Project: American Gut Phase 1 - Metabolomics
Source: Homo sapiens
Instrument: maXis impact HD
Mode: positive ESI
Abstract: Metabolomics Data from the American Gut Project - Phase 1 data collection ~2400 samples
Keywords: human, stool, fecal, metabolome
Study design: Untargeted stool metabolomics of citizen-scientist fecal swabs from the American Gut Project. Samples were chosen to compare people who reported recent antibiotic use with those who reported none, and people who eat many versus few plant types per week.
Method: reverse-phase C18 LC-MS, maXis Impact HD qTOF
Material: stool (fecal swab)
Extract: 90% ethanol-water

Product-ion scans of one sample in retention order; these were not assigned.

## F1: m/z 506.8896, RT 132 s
m/z, norm. int.
488.8713, 6
455.0008, 3
448.2058, 3
361.9721, 9
277.9605, 3
236.0746, 12
235.0704, 100
194.0421, 3
193.0633, 17
192.0531, 3

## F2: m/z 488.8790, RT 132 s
m/z, norm. int.
236.0744, 14
235.0712, 100
193.0592, 17

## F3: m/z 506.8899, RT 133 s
m/z, norm. int.
506.8938, 7
488.8767, 11
358.9478, 4
319.9648, 4
281.0388, 3
251.0635, 6
247.0568, 3
236.0737, 15
235.0708, 100
195.0531, 4
194.0684, 5
194.0444, 6
193.0607, 27

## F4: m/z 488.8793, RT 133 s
m/z, norm. int.
236.0737, 12
235.0714, 100
193.0604, 13

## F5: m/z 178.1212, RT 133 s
m/z, norm. int.
178.1232, 100
146.9701, 3
138.9924, 2
120.0471, 2
119.0489, 30
91.0533, 9

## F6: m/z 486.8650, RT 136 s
m/z, norm. int.
484.2129, 6
358.9503, 21
340.9507, 7
328.1328, 5
317.9648, 9
291.1761, 4
273.0768, 4
236.0487, 5
235.0711, 100
234.9379, 4
233.0574, 54
219.0436, 4
204.0836, 8
193.0598, 18
186.0411, 4
180.1036, 7
166.0490, 4
156.0794, 7

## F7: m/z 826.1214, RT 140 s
m/z, norm. int.
623.0355, 13
622.0297, 100
558.0216, 4
540.0038, 9
206.0995, 4
205.0970, 30
188.0693, 21
146.0597, 4
144.0797, 3

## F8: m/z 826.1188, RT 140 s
m/z, norm. int.
623.0329, 13
622.0293, 100
540.0060, 7
205.0964, 27
189.0728, 4
188.0702, 20
146.0608, 3

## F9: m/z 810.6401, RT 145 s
m/z, norm. int.
610.2309, 6
609.2261, 10
608.2288, 33
423.1460, 6
421.1506, 13
405.1464, 11
218.0674, 14
204.0854, 16
189.0962, 8
188.0920, 100
170.0824, 49
168.0654, 22
146.0821, 6
144.0659, 6
138.0552, 34
129.0725, 6
128.0696, 13
126.0576, 7

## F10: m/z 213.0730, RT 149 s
m/z, norm. int.
213.0741, 100
209.0340, 7
199.9961, 7
195.1246, 11
169.0985, 10
167.0902, 5
152.1068, 8
149.0610, 5
140.1085, 7
136.0839, 8
132.9565, 7
128.9543, 8
121.0262, 7
107.0474, 7

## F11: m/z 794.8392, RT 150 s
m/z, norm. int.
794.8347, 100
730.8724, 11
664.6216, 9
652.7852, 16
618.7916, 8
618.1600, 8
601.9598, 9
567.0080, 8
546.8251, 8
541.8228, 9
517.5930, 9
492.8240, 8
474.9628, 9
401.9688, 8
396.9530, 8
385.8588, 10
304.0236, 8
138.0531, 8

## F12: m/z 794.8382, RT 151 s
m/z, norm. int.
794.8356, 100
786.8541, 11
652.8028, 53
626.7823, 11
528.8820, 28
510.8661, 15
510.8058, 17
480.8199, 11
469.8639, 11
426.0168, 10
418.1754, 11
401.9258, 12
338.0384, 9
313.9686, 16
303.0990, 10
257.1636, 11
256.8853, 11
166.8656, 27

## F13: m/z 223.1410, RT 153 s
m/z, norm. int.
223.1425, 100
210.0041, 7
207.0614, 6
187.1872, 8
178.1274, 6
176.0710, 11
171.1593, 9
165.0526, 5
163.0750, 13
163.0392, 5
160.0751, 5
156.0235, 6
155.0595, 5
126.0244, 14
120.0808, 10
119.0455, 6
107.0851, 5
86.0982, 13

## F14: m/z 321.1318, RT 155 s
m/z, norm. int.
321.1317, 12
319.1358, 100
261.1322, 5

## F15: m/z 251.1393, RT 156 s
m/z, norm. int.
251.1407, 100
243.0976, 4
235.0885, 5
233.1248, 15
228.1357, 5
222.0950, 4
216.9276, 5
206.1054, 6
182.0807, 5
165.0656, 25
163.0974, 5
151.0909, 4
141.1007, 4
139.0769, 6
137.0914, 7
128.0610, 6
127.0367, 7
114.0529, 4

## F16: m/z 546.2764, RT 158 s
m/z, norm. int.
546.2766, 100
543.2406, 6
502.2540, 7
459.0065, 6
401.2023, 8
385.1724, 6
383.1888, 6
357.1739, 7
310.0957, 6
272.1626, 32
249.1310, 6
228.1320, 7
227.1683, 7
213.1260, 8
212.1434, 6
194.1017, 8
147.1088, 16
129.1030, 10

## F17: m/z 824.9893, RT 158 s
m/z, norm. int.
622.2331, 16
548.2217, 9
505.3456, 11
421.1455, 30
401.1466, 13
204.0806, 9
203.1117, 26
202.1065, 100
188.0934, 20
185.0971, 17
184.0975, 30
182.0425, 10
170.0864, 9
168.0658, 24
138.0527, 48
128.0688, 21
126.0531, 13
84.0499, 11

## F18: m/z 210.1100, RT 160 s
m/z, norm. int.
210.1115, 100
208.1911, 5
204.9822, 7
191.1315, 6
181.1688, 7
172.0938, 6
166.0905, 4
163.0926, 5
162.0265, 4
150.0681, 10
149.0266, 5
138.0633, 7
136.0526, 7
131.0760, 9
116.0702, 7
85.0377, 5
84.0794, 5

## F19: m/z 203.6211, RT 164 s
m/z, norm. int.
185.1006, 7
181.1185, 27
180.0901, 6
179.1236, 7
174.0946, 7
173.1271, 10
153.1339, 6
142.0868, 7
132.0840, 7
117.0680, 12
116.0710, 57
115.0548, 6
110.0943, 22
91.0524, 41
85.0846, 14
84.0804, 100
83.0751, 7
80.0594, 15

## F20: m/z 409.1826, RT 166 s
m/z, norm. int.
409.1830, 100
407.2490, 6
407.1879, 95
350.1921, 4
349.1835, 10
103.1208, 8
84.0803, 5

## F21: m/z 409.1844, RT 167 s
m/z, norm. int.
409.1888, 13
407.1896, 100
350.1853, 3
349.1834, 11

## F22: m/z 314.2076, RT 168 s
m/z, norm. int.
314.2093, 85
297.1842, 9
295.2094, 7
216.1420, 9
215.1984, 6
215.1402, 100
197.1376, 7
183.1123, 42
170.1401, 8
169.1321, 41
158.1204, 8
156.1392, 7
155.1157, 20
141.1051, 7
133.0809, 9
115.0813, 7
98.0956, 25
86.0973, 9

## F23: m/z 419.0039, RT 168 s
m/z, norm. int.
419.0043, 100
417.2114, 23
416.2129, 18
411.0437, 14
404.4851, 14
385.9982, 15
371.2186, 14
363.1655, 81
353.1902, 19
326.9802, 14
305.1626, 15
238.9807, 18
205.0852, 16
192.9951, 15
170.0621, 18
159.0893, 19
149.0827, 14
116.0695, 19

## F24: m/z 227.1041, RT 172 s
m/z, norm. int.
227.1051, 100
207.0563, 5
206.0938, 4
205.0905, 12
189.0439, 4
188.0792, 2
183.0804, 3
163.0269, 4
161.0632, 9
160.0949, 3
157.0179, 3
154.0690, 1
145.0160, 4
143.0003, 1
139.9722, 2
126.0831, 1
121.0624, 2
89.0585, 1

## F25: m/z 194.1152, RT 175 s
m/z, norm. int.
194.1158, 100
189.0497, 5
177.0395, 4
175.1045, 4
166.0846, 4
163.0412, 7
160.0762, 3
152.9313, 6
151.9465, 3
148.0787, 4
137.0707, 5
136.0388, 3
135.0460, 11
84.0927, 6

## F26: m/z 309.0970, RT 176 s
m/z, norm. int.
309.0965, 100
301.0909, 10
289.1300, 14
255.0532, 10
247.0714, 10
235.1280, 12
219.1487, 12
204.0814, 11
203.0694, 9
192.0546, 10
191.0562, 13
180.1374, 10
177.0201, 12
160.1556, 11
134.9883, 10
122.0255, 9
116.0692, 10
107.0859, 10

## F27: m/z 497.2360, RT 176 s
m/z, norm. int.
497.2362, 100
495.2372, 15
494.1971, 2
487.5522, 2
476.2220, 2
382.8205, 1
376.1582, 1
368.6830, 1
332.1456, 2
307.2281, 2
300.0931, 1
290.1235, 1
273.1134, 3
248.0614, 1
229.1504, 1
169.0183, 2
133.0938, 2
116.0672, 2

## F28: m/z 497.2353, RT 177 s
m/z, norm. int.
497.2373, 23
495.2400, 100
437.2346, 15

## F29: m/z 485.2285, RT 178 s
m/z, norm. int.
485.2267, 14
483.2687, 31
482.2657, 100
468.2222, 5
467.2167, 15
424.2281, 8
423.2278, 42
408.2087, 5
363.2063, 5
295.1561, 5
257.1638, 3
180.1033, 5

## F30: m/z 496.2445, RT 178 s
m/z, norm. int.
496.2443, 100
494.4312, 2
494.2628, 2
494.2024, 3
493.2709, 3
477.2473, 2
475.1945, 2
438.2459, 5
437.2359, 50
369.1383, 2
358.0590, 3
352.0789, 2
351.1506, 3
301.7826, 2
268.0588, 2
223.2106, 3
196.1186, 2
194.1178, 2

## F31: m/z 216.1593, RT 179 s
m/z, norm. int.
216.1615, 100
202.9702, 4
198.1454, 9
198.1291, 6
197.1281, 4
183.0746, 6
180.1389, 15
179.1194, 4
155.9764, 5
141.1031, 5
132.0939, 8
131.0882, 5
127.0923, 7
126.0899, 10
100.9914, 4
95.0858, 13
94.0664, 5
83.0853, 9

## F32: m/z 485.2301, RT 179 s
m/z, norm. int.
485.2358, 39
483.2631, 37
482.2676, 100
482.2137, 9
468.2225, 9
467.2214, 36
424.2356, 26
423.2283, 68
408.1987, 9
363.2095, 11
333.1979, 7
299.0272, 8
295.1563, 17
182.1176, 7
181.1078, 12
180.1034, 22
164.0718, 7
150.0551, 7

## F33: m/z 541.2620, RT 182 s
m/z, norm. int.
541.2603, 100
539.2645, 20
538.3322, 2
524.2249, 3
481.2623, 5
437.2064, 2
420.1158, 2
400.1252, 2
395.3203, 2
311.1150, 2
277.0963, 2
229.1246, 2
224.1376, 2
208.1355, 2
196.0768, 2
182.0781, 2
164.0730, 2
86.0873, 2

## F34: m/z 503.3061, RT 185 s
m/z, norm. int.
503.2995, 100
485.3050, 11
415.2593, 12
386.1406, 17
379.1424, 18
346.2228, 13
345.1348, 12
289.1375, 10
287.1214, 11
251.1153, 12
221.1363, 18
177.1109, 65
169.0733, 15
133.0845, 85
90.0618, 27
89.0590, 51
87.0453, 16
86.0979, 19

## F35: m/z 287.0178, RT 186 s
m/z, norm. int.
287.0169, 25
285.1687, 5
285.0211, 9
252.2109, 4
244.0735, 3
241.1382, 4
175.0958, 4
162.0959, 5
158.0124, 6
157.0863, 3
157.0124, 5
156.0115, 100
135.0948, 3
132.0108, 3
108.0459, 14
92.0500, 18
84.0791, 3
79.0567, 4

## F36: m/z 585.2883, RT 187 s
m/z, norm. int.
585.2911, 100
583.2920, 42
583.1913, 3
567.3062, 2
531.1185, 2
526.2947, 5
525.2851, 11
504.4714, 2
416.9959, 2
416.6870, 2
362.1163, 2
344.1196, 2
213.1220, 6
191.9902, 2
166.0852, 2
156.1259, 3
138.0536, 3
130.0699, 3

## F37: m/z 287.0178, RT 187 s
m/z, norm. int.
285.1798, 10
285.1594, 9
285.0203, 23
267.0539, 8
259.1049, 8
254.1447, 8
241.1414, 8
215.1324, 11
158.0082, 22
157.0127, 27
156.0100, 100
133.0876, 9
130.0183, 10
109.0484, 8
108.0449, 27
102.0572, 10
92.0479, 13
88.0407, 8

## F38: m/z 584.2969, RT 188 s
m/z, norm. int.
584.2939, 100
578.2659, 3
527.2997, 4
526.2880, 16
525.2872, 44
439.2178, 3
346.0216, 3
289.9493, 3
282.1348, 3
276.1372, 3
231.0557, 4
214.1240, 3
210.8956, 3
199.1120, 3
193.0957, 3
166.0877, 4
156.0753, 3
123.0375, 3

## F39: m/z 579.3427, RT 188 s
m/z, norm. int.
579.3385, 57
576.2173, 10
562.3081, 15
561.3111, 100
555.2674, 11
525.2852, 97
481.2675, 9
323.1641, 11
262.1548, 12
212.0962, 9
196.1265, 9
191.0921, 23
177.1112, 27
133.0869, 63
131.0669, 16
119.0690, 14
103.0380, 68
89.0579, 31

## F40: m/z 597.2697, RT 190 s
m/z, norm. int.
597.2722, 100
594.3643, 8
594.3090, 9
554.1739, 5
545.6496, 5
540.2648, 6
539.2596, 10
481.2527, 9
450.2004, 5
447.4961, 5
360.6807, 6
345.1108, 5
269.1035, 5
251.0990, 5
226.1121, 5
213.1219, 23
212.1061, 5
155.0242, 5

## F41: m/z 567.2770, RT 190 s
m/z, norm. int.
567.2770, 73
565.3571, 37
564.3563, 87
548.3231, 32
547.3364, 35
466.1316, 21
459.1837, 23
424.9872, 20
422.2027, 20
324.2130, 20
293.1651, 100
291.1145, 22
213.1281, 26
208.0513, 22
201.1267, 29
189.0834, 20
133.0853, 47
113.0795, 20

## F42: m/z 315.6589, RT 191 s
m/z, norm. int.
315.6573, 100
301.1547, 15
293.1427, 63
286.1820, 18
277.0988, 15
271.1252, 21
252.0813, 28
251.0812, 46
240.1108, 20
233.0712, 25
210.1125, 15
207.0528, 19
188.1055, 19
183.0796, 25
166.0919, 20
159.0883, 32
144.0760, 19
89.0602, 43

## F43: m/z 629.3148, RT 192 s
m/z, norm. int.
629.3138, 100
627.3202, 75
582.0384, 4
570.3242, 4
569.3156, 11
513.7141, 3
503.1204, 4
463.1627, 3
445.1878, 3
372.0319, 3
354.1263, 3
353.9901, 3
326.1604, 5
318.1793, 4
270.1411, 3
246.1438, 3
213.1198, 3
189.0832, 4

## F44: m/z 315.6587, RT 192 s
m/z, norm. int.
315.6572, 100
314.1442, 8
307.1715, 8
293.1438, 49
286.1842, 8
254.0494, 7
252.0877, 10
218.1037, 9
197.1071, 8
189.0441, 16
188.1027, 9
188.0682, 8
166.0879, 14
163.0244, 9
162.0536, 13
144.0838, 11
89.0565, 14
86.0973, 10

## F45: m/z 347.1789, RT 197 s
m/z, norm. int.
345.2191, 46
340.1405, 47
338.1923, 44
291.1899, 51
275.0602, 35
273.1805, 47
248.0613, 35
222.1230, 49
209.9520, 39
204.0626, 100
199.1259, 44
173.0623, 84
172.0787, 61
161.1082, 37
161.0752, 37
153.1284, 38
136.0780, 43
84.0800, 43

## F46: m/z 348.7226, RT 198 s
m/z, norm. int.
347.1615, 47
318.2054, 11
313.1684, 12
303.9675, 16
221.1392, 14
219.1344, 10
195.1260, 10
177.1131, 31
166.0906, 49
146.0958, 10
144.0778, 13
134.0871, 12
133.0848, 81
131.0725, 12
120.0769, 14
102.0645, 17
90.0661, 10
89.0585, 100

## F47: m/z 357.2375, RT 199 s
m/z, norm. int.
351.1996, 37
340.2078, 50
277.0930, 20
262.1239, 28
233.0688, 23
221.1312, 15
210.1179, 44
208.0569, 17
199.1266, 41
189.0407, 15
188.1037, 62
177.1153, 34
166.0876, 24
144.0795, 68
133.0840, 68
104.0798, 16
89.0593, 100
80.0544, 21

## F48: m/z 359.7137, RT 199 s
m/z, norm. int.
351.1999, 72
340.7092, 9
262.1272, 10
254.1477, 20
232.1407, 10
227.1787, 9
221.1481, 17
210.1172, 25
199.1807, 14
188.1021, 78
177.1127, 15
175.0967, 11
174.0822, 9
166.0914, 36
144.0770, 81
133.0864, 63
89.0594, 100
84.0794, 9

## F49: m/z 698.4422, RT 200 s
m/z, norm. int.
696.4373, 100
681.4144, 4
680.4066, 7
679.4149, 18
177.1123, 12
133.0867, 25
131.0736, 4
89.0590, 28
87.0439, 3

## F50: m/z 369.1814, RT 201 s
m/z, norm. int.
369.1826, 100
367.2551, 17
352.1541, 11
351.2607, 19
350.9423, 13
328.1651, 12
293.1746, 15
285.1806, 12
272.1603, 12
252.0892, 11
221.1363, 13
210.0707, 12
158.1061, 11
155.0999, 11
155.0708, 12
133.0852, 11
120.0837, 11
80.0523, 13

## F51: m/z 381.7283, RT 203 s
m/z, norm. int.
373.7158, 38
373.2168, 19
265.1666, 17
254.1475, 16
217.0970, 14
215.1435, 13
210.1176, 17
188.0994, 20
177.1116, 35
166.0910, 25
151.0665, 12
144.0756, 23
133.0863, 65
131.0705, 12
110.0694, 14
103.0371, 12
89.0601, 100
86.0969, 16

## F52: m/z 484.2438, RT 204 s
m/z, norm. int.
484.2433, 100
482.3110, 12
482.2704, 15
482.2266, 12
403.7136, 11
378.1311, 12
360.1691, 12
359.1540, 15
341.1537, 21
314.1451, 14
252.1145, 12
232.1297, 14
194.1033, 52
180.0991, 26
166.0860, 15
144.0817, 12
138.0958, 11
136.0759, 11

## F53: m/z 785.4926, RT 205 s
m/z, norm. int.
785.4904, 100
769.4598, 6
767.4471, 25
588.7228, 5
575.7560, 5
422.1845, 5
363.1405, 6
360.1720, 6
339.1491, 5
312.1601, 5
303.1364, 7
221.1385, 6
177.1122, 30
175.0964, 6
151.0149, 5
133.0860, 37
89.0587, 21
88.0397, 6

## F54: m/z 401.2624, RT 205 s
m/z, norm. int.
399.1971, 13
396.2405, 10
395.2231, 18
385.2466, 9
384.7432, 16
384.2333, 23
240.1096, 12
221.1347, 24
210.1217, 29
188.1048, 17
177.1111, 22
155.0976, 21
144.0783, 28
134.0933, 11
133.0861, 58
131.0653, 10
89.0582, 100
87.0421, 16

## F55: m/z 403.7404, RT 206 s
m/z, norm. int.
396.7339, 18
395.7216, 14
395.2284, 100
393.2472, 15
351.2029, 18
277.0978, 16
274.1772, 14
265.1620, 16
254.1495, 14
241.1336, 13
210.1140, 41
188.1019, 46
177.1138, 41
166.0897, 65
144.0786, 29
133.0838, 95
89.0586, 80
87.0424, 14

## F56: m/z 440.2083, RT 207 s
m/z, norm. int.
440.2085, 100
438.2435, 6
414.7043, 5
321.1800, 10
284.1382, 6
279.1708, 15
243.0989, 11
215.0825, 6
202.1089, 5
196.0943, 9
195.0934, 13
180.0669, 6
179.0568, 6
177.0909, 5
168.0786, 5
167.0659, 6
140.1059, 6
120.0797, 10

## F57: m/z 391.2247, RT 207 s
m/z, norm. int.
384.6836, 9
336.2127, 11
326.8140, 12
308.9038, 10
249.1440, 9
221.1434, 22
205.1311, 9
190.1248, 11
177.1162, 33
166.0858, 10
155.1008, 14
144.0484, 9
133.0849, 100
124.0791, 9
103.0796, 12
103.0400, 15
102.0668, 10
89.0601, 29

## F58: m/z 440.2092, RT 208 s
m/z, norm. int.
440.2080, 100
438.6924, 7
415.1838, 6
321.1754, 10
270.1146, 6
266.1803, 11
258.1237, 9
244.1073, 11
243.1037, 14
215.0802, 10
210.9290, 6
209.1067, 7
196.0931, 7
195.0915, 44
187.0908, 7
168.0796, 11
167.0617, 7
155.0592, 7

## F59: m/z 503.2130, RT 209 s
m/z, norm. int.
503.2137, 81
501.2617, 7
460.2570, 7
408.1729, 6
375.1580, 6
358.1412, 6
351.0988, 9
344.1245, 13
301.1533, 67
199.1048, 7
185.1050, 8
185.0787, 8
184.0754, 46
183.0919, 11
171.0621, 23
170.0590, 100
169.0758, 6
156.0750, 13

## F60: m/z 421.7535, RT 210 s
m/z, norm. int.
420.2502, 100
419.2430, 18
419.1624, 11
406.2506, 10
295.1590, 19
277.1523, 18
256.0774, 9
255.1150, 8
248.1457, 9
243.1536, 10
221.1331, 19
215.0867, 10
194.1093, 16
168.1022, 14
133.0871, 13
103.0377, 35
89.0602, 31
80.0554, 13

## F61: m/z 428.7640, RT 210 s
m/z, norm. int.
428.7579, 6
243.1501, 11
221.1408, 21
199.1277, 17
190.1193, 5
177.1112, 53
168.1097, 5
164.1043, 7
155.0988, 25
146.0931, 18
134.0926, 6
133.0861, 78
132.0681, 4
124.0793, 27
102.0676, 18
89.0592, 100
87.0452, 11
80.0530, 6

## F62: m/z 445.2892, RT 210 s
m/z, norm. int.
439.7477, 21
439.2525, 30
437.2763, 22
428.2644, 28
276.1530, 22
254.1399, 14
243.1521, 23
239.1624, 13
221.1383, 30
210.1177, 35
188.1034, 18
177.1148, 35
166.0927, 40
155.0994, 17
144.0781, 20
133.0840, 100
89.0600, 90
80.0547, 19

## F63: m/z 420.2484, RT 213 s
m/z, norm. int.
420.2509, 100
418.2353, 13
321.1811, 4
296.1784, 3
295.1624, 16
294.1552, 9
293.1495, 4
277.1566, 8
249.1614, 13
224.0784, 3
206.0995, 3
195.1041, 4
194.1044, 12
168.1034, 5
166.0912, 6
150.0884, 3
147.0851, 3
126.0862, 3

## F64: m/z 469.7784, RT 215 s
m/z, norm. int.
461.7804, 14
461.2627, 31
309.1810, 10
298.6744, 9
265.1632, 10
263.1255, 10
243.1490, 13
232.1269, 28
221.1372, 20
210.1180, 10
195.0669, 10
188.1006, 25
177.1118, 83
166.0912, 15
155.0972, 25
133.0837, 49
124.0803, 17
89.0592, 100

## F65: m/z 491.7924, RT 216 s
m/z, norm. int.
484.2805, 14
483.7801, 41
483.2775, 24
480.7955, 13
472.2896, 26
276.1534, 21
254.1443, 51
232.1305, 27
221.1386, 12
210.1152, 17
199.1250, 15
196.1197, 12
188.1040, 29
177.1126, 48
166.0872, 26
155.0977, 11
133.0863, 100
89.0581, 80

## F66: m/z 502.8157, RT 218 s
m/z, norm. int.
501.2612, 30
494.8029, 10
309.1909, 11
265.1660, 13
254.1418, 13
243.1517, 23
229.0986, 9
221.1397, 44
210.1168, 16
199.1251, 20
188.1051, 20
177.1117, 68
175.0975, 11
166.0898, 38
155.1003, 10
144.0772, 22
133.0860, 78
89.0587, 100

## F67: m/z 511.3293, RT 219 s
m/z, norm. int.
509.2804, 17
505.7925, 31
505.2992, 28
503.3229, 14
309.1888, 17
274.1942, 14
254.1407, 13
243.1502, 19
239.1190, 20
221.1378, 29
210.1154, 14
195.0884, 21
177.1135, 66
166.0888, 33
152.9297, 14
133.0849, 64
103.0402, 27
89.0591, 100

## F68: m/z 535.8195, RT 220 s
m/z, norm. int.
535.8166, 59
533.3489, 22
527.8145, 21
527.3102, 60
525.3347, 22
524.8316, 21
516.8163, 16
516.3183, 18
298.1756, 14
265.1608, 13
254.1418, 36
232.1274, 14
221.1380, 22
210.1191, 16
188.1048, 28
177.1112, 46
133.0865, 100
89.0586, 86

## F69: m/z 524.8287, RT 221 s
m/z, norm. int.
523.2712, 22
516.3182, 9
507.2405, 9
397.2436, 10
265.1618, 18
243.1499, 18
232.1312, 19
221.1391, 56
210.1136, 11
199.1285, 17
188.1006, 18
177.1122, 82
168.1034, 10
166.0919, 20
155.1001, 9
133.0845, 98
89.0586, 100
87.0433, 10

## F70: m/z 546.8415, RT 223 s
m/z, norm. int.
545.2874, 20
353.2209, 9
317.7000, 10
254.1395, 11
243.1501, 18
232.1293, 11
221.1379, 28
210.1146, 8
199.1232, 12
188.1029, 9
177.1106, 63
166.0922, 12
144.0779, 11
133.0860, 94
102.0675, 9
89.0592, 100
87.0429, 12
80.0531, 10

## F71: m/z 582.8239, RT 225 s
m/z, norm. int.
582.8226, 100
580.8412, 9
580.3441, 29
579.8481, 49
579.3018, 9
571.8362, 17
571.3306, 18
276.1557, 11
254.1431, 15
232.1367, 11
221.1361, 28
210.1158, 12
188.1022, 9
177.1113, 26
166.0879, 17
155.0992, 14
133.0860, 44
89.0595, 56

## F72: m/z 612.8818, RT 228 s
m/z, norm. int.
612.8834, 18
611.3256, 55
609.3509, 9
265.1649, 14
254.1479, 13
221.1390, 31
210.1216, 13
199.1252, 21
188.1028, 29
177.1116, 49
166.0906, 10
155.1015, 14
144.0788, 22
134.0911, 11
133.0860, 100
124.0825, 9
117.0979, 8
89.0590, 82

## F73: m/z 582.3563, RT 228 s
m/z, norm. int.
580.3298, 29
580.2812, 13
579.2679, 13
570.7830, 12
538.3292, 13
441.2720, 17
265.1625, 30
243.1581, 19
221.1404, 41
199.1286, 39
177.1123, 100
146.0952, 28
133.0862, 61
133.0671, 18
124.0809, 21
111.0733, 15
102.0689, 26
89.0584, 73

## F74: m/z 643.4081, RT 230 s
m/z, norm. int.
643.4061, 89
641.3187, 17
637.8734, 32
637.3708, 100
635.8987, 31
635.3945, 28
634.8989, 61
626.3005, 21
309.1860, 17
298.1743, 16
232.1268, 17
221.1405, 17
210.1143, 17
177.1125, 62
166.0904, 17
144.0768, 26
133.0862, 85
89.0576, 55
